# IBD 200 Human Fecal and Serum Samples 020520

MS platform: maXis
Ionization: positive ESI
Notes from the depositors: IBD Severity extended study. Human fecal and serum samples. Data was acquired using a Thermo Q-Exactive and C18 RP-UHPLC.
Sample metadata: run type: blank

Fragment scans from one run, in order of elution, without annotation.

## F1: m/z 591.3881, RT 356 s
#m/e,Rel. Int.
194.998,11
239.005,47
240.001,10
252.983,16
254.999,29
255.998,12
256.995,10
257.013,14
263.095,9
270.994,14
275.162,8
291.195,54
292.197,12
293.211,23
319.225,52
320.227,17
321.242,100
322.243,17
323.099,36
323.217,13
323.248,12
326.188,37
326.692,13
335.221,14
339.094,22
340.097,10
341.108,20
381.181,9
407.190,17
425.203,10
427.308,23
433.298,37
491.284,11
510.294,9
575.345,9
576.345,9

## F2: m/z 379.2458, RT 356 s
#m/e,Rel. Int.
77.006,19
81.071,16
97.103,15
107.086,17
109.103,15
121.034,15
153.005,23
193.055,30
209.045,26
221.105,17
229.000,29
231.107,19
239.113,15
317.216,26
323.242,32
324.242,29
325.257,31
327.262,17
329.228,40
335.185,23
338.231,90
338.735,18
339.232,30
341.250,37
342.252,67
343.255,31
347.239,45
347.735,27
348.230,26
348.741,16
356.239,19
363.233,100
364.232,25
365.246,17
377.214,19
377.250,22

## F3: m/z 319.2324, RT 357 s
#m/e,Rel. Int.
56.965,11
75.027,12
77.006,15
81.070,10
95.086,14
105.019,14
109.102,8
114.954,16
115.002,8
118.998,47
121.013,47
121.063,9
121.103,8
122.014,8
129.023,7
132.962,8
134.988,7
137.009,100
139.005,11
149.047,7
151.024,7
153.004,31
155.001,19
155.019,15
157.021,8
160.938,13
161.049,7
168.098,8
169.038,10
171.015,41
174.955,12
176.938,7
178.947,9
190.957,13
192.964,7
239.111,7

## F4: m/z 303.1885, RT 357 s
#m/e,Rel. Int.
75.027,7
118.998,75
119.998,7
121.014,49
134.993,8
137.009,100
138.010,10
139.007,7
151.025,7
153.004,59
155.020,25
159.029,6
171.014,32
173.045,4
203.094,5

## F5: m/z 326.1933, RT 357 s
#m/e,Rel. Int.
77.006,100
95.016,18
97.048,6
109.102,9
117.037,7
121.014,68
137.009,36
143.088,6
146.007,7
151.075,7
153.004,18
154.004,7
155.019,10
169.104,7
171.015,18
179.051,8
182.997,6
205.108,25
212.092,7
221.098,21
222.091,6
223.118,17
224.118,6
230.102,10
239.114,12
245.132,8
254.138,11
255.134,6
263.143,37
264.145,7
272.149,8
289.203,9
292.135,7
307.211,16
309.262,9
310.265,7

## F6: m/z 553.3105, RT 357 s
#m/e,Rel. Int.
121.017,7
137.010,9
149.133,5
205.106,5
217.115,5
239.119,8
239.237,6
240.115,6
245.151,9
249.148,6
249.186,11
251.197,10
263.142,9
281.180,5
289.209,7
291.196,6
299.261,7
307.216,9
325.257,6
326.186,22
326.694,7
327.269,10
329.198,14
345.158,11
363.173,11
381.187,7
383.231,5
391.161,6
399.231,11
409.169,6
423.200,5
537.303,30
537.382,8
538.292,5
551.282,14
551.354,100

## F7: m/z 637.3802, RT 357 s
#m/e,Rel. Int.
317.208,4
319.225,41
320.229,7
321.242,23
326.186,23
326.688,13
327.184,9
327.685,5
328.185,5
329.146,18
329.194,100
330.146,7
330.196,24
331.194,10
335.114,5
335.217,10
336.227,5
337.234,7
338.153,5
343.174,32
344.175,6
367.263,5

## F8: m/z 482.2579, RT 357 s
#m/e,Rel. Int.
254.138,5
263.143,31
264.143,5
272.148,6
326.186,100
326.688,61
327.185,41
327.686,16
328.188,7
329.145,23
329.199,5
330.140,9
335.189,8
335.693,5
338.150,8
338.652,6
467.335,5

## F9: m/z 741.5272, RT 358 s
#m/e,Rel. Int.
381.243,78
382.247,20
383.259,100
384.262,23
385.260,5

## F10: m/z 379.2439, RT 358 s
#m/e,Rel. Int.
77.005,41
95.086,25
151.078,15
193.053,17
194.997,26
195.101,16
203.086,18
208.109,15
209.048,27
247.242,17
319.228,15
321.245,17
323.243,32
324.242,48
325.249,44
326.258,16
329.225,24
329.723,15
335.190,16
338.230,95
338.729,43
339.230,40
341.250,19
342.254,39
343.244,24
345.193,26
347.237,100
347.737,52
348.237,26
362.226,23
363.233,99
363.320,16
364.241,19
377.231,30
377.272,25
377.311,18

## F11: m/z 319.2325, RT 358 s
#m/e,Rel. Int.
69.071,10
75.027,12
81.071,14
83.087,8
95.087,18
105.019,21
114.954,14
116.973,12
118.998,100
121.015,42
122.016,15
127.076,8
132.964,16
137.008,94
138.010,15
138.071,9
139.008,23
139.080,11
149.009,14
150.973,16
151.024,9
153.006,49
155.019,25
169.107,9
171.015,26
172.014,10
174.957,9
176.937,13
185.029,8
186.107,15
190.952,17
207.034,10
208.962,12
223.140,10
227.974,8
270.286,10

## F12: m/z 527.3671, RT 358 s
#m/e,Rel. Int.
97.103,4
121.014,12
137.009,14
142.937,4
153.004,7
154.006,4
159.091,5
208.115,9
218.124,5
221.149,4
263.143,5
307.228,5
326.186,8
326.690,4
329.193,8
333.220,7
345.186,5
363.167,6
401.236,5
509.354,5
525.261,9
525.341,100

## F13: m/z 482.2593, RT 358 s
#m/e,Rel. Int.
245.133,5
263.144,22
264.146,6
272.150,5
326.186,100
326.687,65
327.186,39
327.687,11
328.186,11
329.144,14
329.194,4
330.146,6
335.189,9
335.691,6
336.185,5
338.151,7
467.335,5

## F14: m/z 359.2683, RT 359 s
#m/e,Rel. Int.
73.048,10
75.026,7
77.006,81
79.054,8
81.070,33
93.070,12
95.017,18
95.086,16
107.086,12
109.101,9
114.954,10
117.037,8
118.999,15
121.015,49
121.103,7
129.036,12
133.032,12
137.009,46
138.009,13
151.022,6
153.005,24
155.019,20
171.015,16
172.015,7
179.002,16
193.022,11
226.972,7
255.139,15
271.128,10
323.241,18
324.244,10
339.229,100
340.229,28
341.215,22
343.210,7
357.229,7

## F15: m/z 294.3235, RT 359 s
#m/e,Rel. Int.
67.055,16
79.055,16
81.033,26
81.069,34
83.085,13
91.054,10
93.071,23
95.049,100
95.086,48
97.064,13
105.071,26
107.085,24
109.065,18
109.102,23
119.085,12
120.996,11
123.012,49
124.013,16
135.118,12
137.010,12
137.061,12
139.006,32
140.008,18
147.121,15
155.002,23
156.001,11
173.012,11
191.002,18
192.969,17
193.018,72
209.012,31
211.028,42
212.028,17
227.023,63
229.001,10
292.303,12

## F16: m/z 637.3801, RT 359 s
#m/e,Rel. Int.
319.225,31
321.240,22
322.245,6
326.186,15
326.686,7
327.185,8
329.154,4
329.194,100
330.195,21
331.193,12
335.218,9
337.236,6
343.175,35
344.179,6

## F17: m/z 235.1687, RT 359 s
#m/e,Rel. Int.
73.049,8
75.027,13
87.982,16
95.979,10
96.987,27
100.937,100
105.994,20
107.001,19
114.953,52
114.997,33
116.006,41
116.969,24
118.947,43
118.997,21
121.015,17
122.996,14
123.012,8
124.003,53
131.036,10
132.964,38
133.012,18
133.052,17
134.051,9
134.976,9
136.956,13
137.010,34
138.987,8
139.006,8
149.044,15
150.974,24
153.002,24
167.056,26
171.013,10
176.936,15
190.949,9
194.945,13

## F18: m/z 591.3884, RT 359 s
#m/e,Rel. Int.
194.997,20
239.005,72
240.005,22
252.979,16
255.000,36
256.981,20
257.018,23
263.145,13
270.995,20
283.152,14
291.195,35
293.210,68
294.215,12
319.225,57
320.230,32
321.243,100
322.244,27
323.097,32
323.254,14
324.097,14
326.185,73
326.687,20
327.189,15
335.192,15
335.216,14
339.094,34
341.106,23
342.104,16
381.176,12
407.200,20
408.193,15
409.178,20
423.187,21
425.202,31
426.204,12
433.298,36

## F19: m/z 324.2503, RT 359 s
#m/e,Rel. Int.
77.006,77
95.016,25
121.014,66
122.014,12
131.053,8
137.007,53
141.073,9
146.005,11
153.004,34
154.007,11
155.018,11
161.037,8
164.984,7
169.106,17
171.015,26
179.048,15
188.053,12
205.109,33
206.106,9
212.090,9
221.097,48
223.118,29
224.122,8
230.100,13
239.114,16
245.133,17
254.137,13
263.143,50
272.147,14
284.141,9
289.201,21
307.211,22
308.212,7
309.259,9
321.240,11
322.244,100

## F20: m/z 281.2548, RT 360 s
#m/e,Rel. Int.
65.040,10
67.055,50
68.059,6
69.070,11
71.050,35
77.005,7
79.054,37
81.033,10
81.070,100
82.075,6
83.049,11
83.085,19
85.028,24
85.066,19
91.053,27
93.071,62
95.048,38
95.086,78
97.065,29
99.046,31
105.074,21
107.086,26
109.065,6
109.103,43
111.082,10
114.952,6
119.085,18
123.080,13
123.116,14
124.001,6
135.116,25
137.098,7
147.119,6
149.024,14
174.957,12
279.237,11

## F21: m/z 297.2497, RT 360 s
#m/e,Rel. Int.
67.056,7
71.049,10
79.055,43
81.035,12
81.070,43
83.085,17
91.054,22
93.071,24
95.050,100
95.086,32
96.056,7
97.065,10
97.099,8
99.046,9
105.070,27
107.087,16
109.065,16
109.101,16
121.103,13
123.080,14
123.118,7
131.090,8
132.964,7
133.102,10
135.117,18
137.061,19
147.117,10
161.131,10
190.946,7
211.025,9
214.990,9
221.194,10
266.998,12
277.214,8
279.231,12
295.321,22

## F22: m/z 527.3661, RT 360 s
#m/e,Rel. Int.
123.116,4
137.011,5
153.005,6
171.016,6
221.104,5
239.114,5
293.136,6
323.239,6
326.181,6
363.161,4
365.174,6
397.209,5
509.342,8
525.266,8
525.340,100

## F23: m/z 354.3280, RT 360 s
#m/e,Rel. Int.
61.011,17
67.055,10
75.026,14
77.006,38
81.069,8
85.049,12
97.048,10
99.061,17
101.042,8
107.086,6
109.101,11
113.077,13
114.952,18
116.968,8
118.997,7
121.014,14
132.963,32
137.009,24
153.004,19
155.020,10
171.012,10
171.042,6
175.146,7
176.933,7
177.103,7
190.951,10
200.118,10
208.115,12
208.962,8
226.972,7
228.999,8
245.039,7
271.128,23
339.230,100
340.231,15
341.209,16

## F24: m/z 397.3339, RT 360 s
#m/e,Rel. Int.
69.046,6
77.006,7
145.042,6
167.065,5
321.328,12
379.315,100
380.317,35
381.312,6
395.217,11

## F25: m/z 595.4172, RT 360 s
#m/e,Rel. Int.
179.003,42
194.998,13
197.012,15
239.009,25
241.001,12
249.082,15
254.998,12
255.999,11
263.094,12
263.144,18
267.091,12
275.158,10
291.192,48
291.235,16
293.207,21
307.186,11
319.225,21
320.228,11
321.236,25
322.242,17
323.096,13
324.097,10
326.185,59
326.688,42
329.197,14
335.190,16
339.096,10
341.093,11
343.107,11
343.174,24
363.171,11
381.186,11
426.215,12
433.297,100
434.304,38
435.301,21

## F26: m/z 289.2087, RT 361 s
#m/e,Rel. Int.
75.026,10
104.983,19
118.998,43
119.998,5
121.014,100
122.014,12
122.993,14
123.010,7
137.009,83
138.010,8
138.989,10
139.006,6
153.004,36
154.004,4
155.020,14
156.999,5
171.015,22

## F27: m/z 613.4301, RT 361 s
#m/e,Rel. Int.
121.014,19
137.010,12
153.003,6
171.014,5
205.109,32
206.109,6
221.103,11
223.119,31
224.120,6
239.114,17
289.202,60
290.204,16
291.202,5
307.212,100
308.214,25
309.212,8
319.225,16
321.240,5
433.298,16
434.300,6

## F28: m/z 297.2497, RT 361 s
#m/e,Rel. Int.
67.054,10
71.047,6
79.054,16
81.033,16
81.071,40
83.049,10
83.089,8
85.030,7
91.054,11
93.071,17
95.050,100
95.086,38
96.089,10
97.063,6
97.102,6
105.070,9
106.073,8
107.086,13
109.066,18
109.102,16
119.088,6
121.100,20
127.073,6
135.120,8
137.058,7
145.102,8
149.135,6
150.067,8
153.002,9
160.942,6
194.947,7
221.191,9
248.995,6
277.219,6
279.229,6
295.321,12

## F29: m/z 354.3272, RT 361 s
#m/e,Rel. Int.
61.011,10
67.054,8
75.026,8
77.006,15
81.069,11
93.072,9
95.084,6
99.062,14
101.041,7
109.099,7
111.062,7
113.080,9
114.952,10
116.970,11
118.997,8
121.014,14
123.115,6
132.963,20
135.118,6
137.009,28
150.974,6
153.004,18
171.011,8
171.045,7
176.936,8
178.114,6
192.968,7
199.108,10
208.114,7
217.121,6
240.950,8
255.134,8
271.130,23
339.228,100
340.231,11
341.209,21

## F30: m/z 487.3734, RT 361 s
#m/e,Rel. Int.
81.070,8
95.086,13
121.014,22
122.016,8
134.992,12
137.009,100
138.012,12
139.006,14
153.004,78
154.004,6
155.018,16
171.014,54
203.095,10
205.108,18
221.103,38
222.105,9
223.118,8
239.115,40
263.145,32
292.136,7
293.138,8
303.182,9
322.214,7
323.242,10
326.189,38
333.173,9
334.171,7
334.672,8
335.191,8
345.163,15
363.170,13
381.183,12
467.332,20
469.352,23
470.354,9
485.259,7
